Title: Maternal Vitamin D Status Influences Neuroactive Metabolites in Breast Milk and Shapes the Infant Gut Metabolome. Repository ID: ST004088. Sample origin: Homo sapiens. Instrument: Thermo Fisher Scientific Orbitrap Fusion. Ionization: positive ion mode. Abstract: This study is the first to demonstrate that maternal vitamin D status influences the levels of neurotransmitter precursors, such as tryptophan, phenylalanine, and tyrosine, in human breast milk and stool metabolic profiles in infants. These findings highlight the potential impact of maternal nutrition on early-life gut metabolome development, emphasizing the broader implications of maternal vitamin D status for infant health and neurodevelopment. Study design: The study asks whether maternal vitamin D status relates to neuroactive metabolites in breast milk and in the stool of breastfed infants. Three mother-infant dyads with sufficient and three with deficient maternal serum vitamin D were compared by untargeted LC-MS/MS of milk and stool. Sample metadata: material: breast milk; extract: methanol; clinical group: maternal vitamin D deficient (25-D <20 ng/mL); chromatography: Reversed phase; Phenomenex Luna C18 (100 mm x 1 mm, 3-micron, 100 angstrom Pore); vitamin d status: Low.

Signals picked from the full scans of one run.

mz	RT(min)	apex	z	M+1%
115.964	2.37	2.0e4	-	-
260.053	2.39	1.9e4	-	-
372.333	2.40	1.9e4	-	-
372.301	2.42	1.8e4	-	-
369.319	2.43	1.1e4	-	-
372.304	2.47	1.9e4	-	-
287.081	2.47	1.1e4	-	-
344.085	2.48	4.8e4	-	-
371.362	2.48	1.8e4	-	-
371.288	2.48	1.5e4	-	-
324.059	2.48	4.9e4	-	-
371.264	2.48	1.9e4	-	-
495.019	2.49	1.2e4	-	-
587.157	2.50	1.4e4	-	-
335.074	2.51	2.6e4	-	-
603.152	2.51	1.9e4	-	-
441.100	2.51	6.7e4	1	14
171.102	2.53	2.6e4	-	-
633.162	2.53	1.5e4	-	-
393.290	2.53	1.2e4	-	-
371.401	2.54	1.7e4	-	-
405.079	2.54	1.2e4	-	-
371.301	2.54	9.8e4	1	22
423.089	2.54	3.8e4	-	-
257.138	2.54	1.1e4	-	-
261.037	2.55	2.8e4	-	-
432.011	2.55	2.0e4	-	-
219.005	2.55	1.9e4	-	-
243.026	2.55	1.5e4	-	-
273.037	2.55	1.4e4	-	-
237.016	2.55	1.3e4	-	-
371.266	2.58	2.2e4	-	-
515.136	2.59	2.9e4	-	-
371.365	2.59	2.1e4	-	-
173.021	2.60	2.0e4	-	-
131.930	2.60	1.8e4	-	-
169.052	2.60	1.2e4	-	-
172.956	2.60	1.4e4	-	-
433.019	2.62	7.2e4	1	14
644.178	2.62	2.5e4	-	-
149.940	2.62	1.8e4	-	-
204.087	2.62	5.9e4	-	-
437.015	2.62	1.3e4	-	-
185.117	2.63	2.4e4	-	-
186.076	2.63	2.2e4	-	-
380.254	2.63	1.3e4	-	-
405.069	2.64	1.3e4	-	-
169.052	2.65	1.3e4	-	-
169.035	2.65	2.7e4	-	-
138.055	2.66	1.9e4	-	-
197.081	2.70	1.3e4	-	-
151.075	2.70	1.5e4	-	-
434.300	2.70	1.4e4	-	-
371.371	2.71	1.6e4	-	-
203.107	2.73	2.9e4	-	-
371.249	2.73	1.3e4	-	-
380.254	2.75	1.2e4	-	-
169.052	2.75	1.2e4	-	-
278.183	2.75	1.1e4	-	-
166.053	2.76	1.7e4	-	-
159.065	2.77	1.9e4	-	-
117.055	2.77	1.5e4	-	-
223.116	2.77	1.4e4	-	-
454.619	2.78	1.5e4	-	-
362.243	2.79	1.2e4	-	-
201.185	2.79	1.1e4	-	-
371.349	2.80	1.8e4	-	-
405.321	2.81	6.2e4	1	22
446.119	2.81	1.8e4	-	-
284.053	2.81	1.5e4	-	-
636.223	2.82	1.0e5	1	19
269.284	2.82	2.4e4	-	-
507.644	2.82	1.6e4	-	-
137.060	2.82	1.5e4	-	-
135.117	2.82	1.4e4	-	-
169.052	2.82	1.2e4	-	-
121.065	2.82	1.1e4	-	-
403.342	2.83	6.5e4	1	23
387.310	2.83	3.4e4	1	28
355.070	2.83	2.5e4	-	-
372.304	2.83	1.8e4	-	-
151.024	2.83	1.7e4	-	-
529.199	2.83	1.5e4	-	-
302.063	2.83	1.2e4	-	-
345.074	2.83	4.1e4	-	-
537.197	2.83	1.9e4	-	-
146.938	2.83	1.7e4	-	-
371.227	2.83	1.5e4	-	-
451.290	2.83	1.4e4	-	-
163.115	2.83	1.2e4	-	-
343.575	2.84	1.4e4	-	-
610.727	2.85	3.2e4	-	-
257.247	2.85	1.7e4	-	-
434.301	2.85	1.4e4	-	-
151.042	2.85	1.2e4	-	-
286.969	2.86	3.6e4	-	-
164.948	2.86	3.5e4	-	-
456.171	2.86	2.2e4	2	39
372.101	2.86	1.5e4	-	-
515.630	2.86	6.0e4	2	46
